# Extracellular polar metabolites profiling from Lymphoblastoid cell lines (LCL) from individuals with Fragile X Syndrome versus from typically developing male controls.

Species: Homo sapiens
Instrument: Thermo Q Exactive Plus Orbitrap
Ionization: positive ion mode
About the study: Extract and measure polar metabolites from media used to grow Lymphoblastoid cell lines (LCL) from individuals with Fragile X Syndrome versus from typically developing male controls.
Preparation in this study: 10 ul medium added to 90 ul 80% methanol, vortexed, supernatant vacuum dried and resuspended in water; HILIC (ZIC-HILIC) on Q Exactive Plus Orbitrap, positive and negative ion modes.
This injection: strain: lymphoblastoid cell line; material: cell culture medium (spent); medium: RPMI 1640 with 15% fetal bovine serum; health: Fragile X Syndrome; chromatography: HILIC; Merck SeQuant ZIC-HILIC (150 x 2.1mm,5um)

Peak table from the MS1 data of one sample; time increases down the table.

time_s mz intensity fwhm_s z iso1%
487 138.102 1.6e5 10 - -
487 284.106 1.5e5 9 - -
487 89.108 1.2e5 27 - -
487 140.068 1.2e5 27 - -
487 255.018 1.2e5 11 - -
487 194.077 1.1e5 9 - -
487 254.020 1.1e5 13 - -
487 91.054 9.9e4 10 - -
487 75.056 8.7e4 76 - -
487 259.190 7.3e4 42 - -
489 302.134 2.6e5 13 - -
489 253.023 1.9e5 40 - -
490 324.116 1.5e5 9 - -
490 72.056 1.1e5 16 - -
490 176.088 1.0e5 14 - -
490 229.129 9.9e4 6 - -
491 380.047 1.8e5 26 - -
493 184.108 2.7e5 16 - -
493 230.095 2.7e5 13 - -
493 130.002 1.9e5 6 - -
493 269.062 1.8e5 16 - -
493 305.065 1.3e5 18 - -
494 158.165 3.1e5 109 - -
494 358.065 2.3e5 18 - -
494 169.986 2.2e5 18 - -
494 217.129 1.6e5 11 - -
496 293.145 3.6e5 13 - -
496 461.183 1.9e5 14 - -
496 124.041 1.8e5 43 - -
497 130.042 3.5e5 20 - -
497 200.033 2.9e5 14 - -
497 147.088 2.7e5 11 - -
497 246.018 2.5e5 10 - -
498 210.072 3.5e5 13 - -
498 351.060 3.0e5 11 - -
498 357.107 2.9e5 9 - -
498 107.061 2.5e5 17 - -
498 211.107 1.9e5 27 - -
498 110.027 1.5e5 14 - -
498 124.112 1.3e5 46 - -
498 82.053 8.6e4 20 - -
500 112.039 4.0e5 11 - -
500 337.096 3.5e5 23 - -
500 110.060 3.2e5 27 - -
500 315.127 2.3e5 17 - -
500 373.042 2.2e5 18 - -
500 82.066 2.1e5 18 - -
500 85.052 1.6e5 7 - -
500 337.044 1.6e5 16 - -
500 190.986 1.5e5 18 - -
500 95.013 1.5e5 13 - -
500 372.044 1.4e5 10 - -
500 294.060 9.5e4 11 - -
500 97.055 9.3e4 24 - -
500 94.045 9.0e4 14 - -
500 137.107 6.8e4 101 - -
501 85.042 3.7e5 14 - -
501 103.087 2.8e5 24 - -
501 495.134 2.2e5 11 - -
501 350.062 1.6e5 13 - -
501 153.066 1.5e5 26 - -
501 359.090 1.1e5 21 - -
501 156.138 1.1e5 40 - -
503 286.150 2.9e5 11 - -
503 531.350 1.8e5 16 - -
503 225.123 1.7e5 14 - -
503 539.097 1.6e5 7 - -
503 358.163 1.6e5 18 - -
503 89.071 1.2e5 51 - -
503 84.069 1.2e5 10 - -
503 88.112 9.2e4 39 - -
503 194.129 7.7e4 13 - -
504 230.007 1.7e5 16 - -
504 188.012 1.6e5 13 - -
504 100.040 9.3e4 37 - -
504 181.097 7.6e4 16 - -
506 160.108 2.3e5 13 - -
506 131.085 1.6e5 188 - -
506 855.683 1.5e5 9 - -
506 170.055 1.2e5 9 - -
506 97.040 8.9e4 55 - -
506 405.189 8.8e4 11 - -
506 126.091 7.2e4 11 - -
507 357.031 2.7e5 10 - -
507 912.729 1.9e5 10 - -
507 186.087 1.3e5 19 - -
507 158.117 9.7e4 102 - -
507 359.026 9.2e4 14 - -
507 402.127 8.1e4 7 - -
507 142.086 7.1e4 26 - -
507 174.087 5.5e4 10 - -
508 212.100 2.9e5 11 - -
508 301.099 2.0e5 11 - -
508 261.144 1.7e5 11 - -
508 146.980 1.4e5 14 - -
508 244.097 1.3e5 39 - -
508 476.091 1.0e5 7 - -
508 236.073 9.8e4 19 - -
508 445.164 9.6e4 16 - -
508 166.097 4.9e4 12 - -
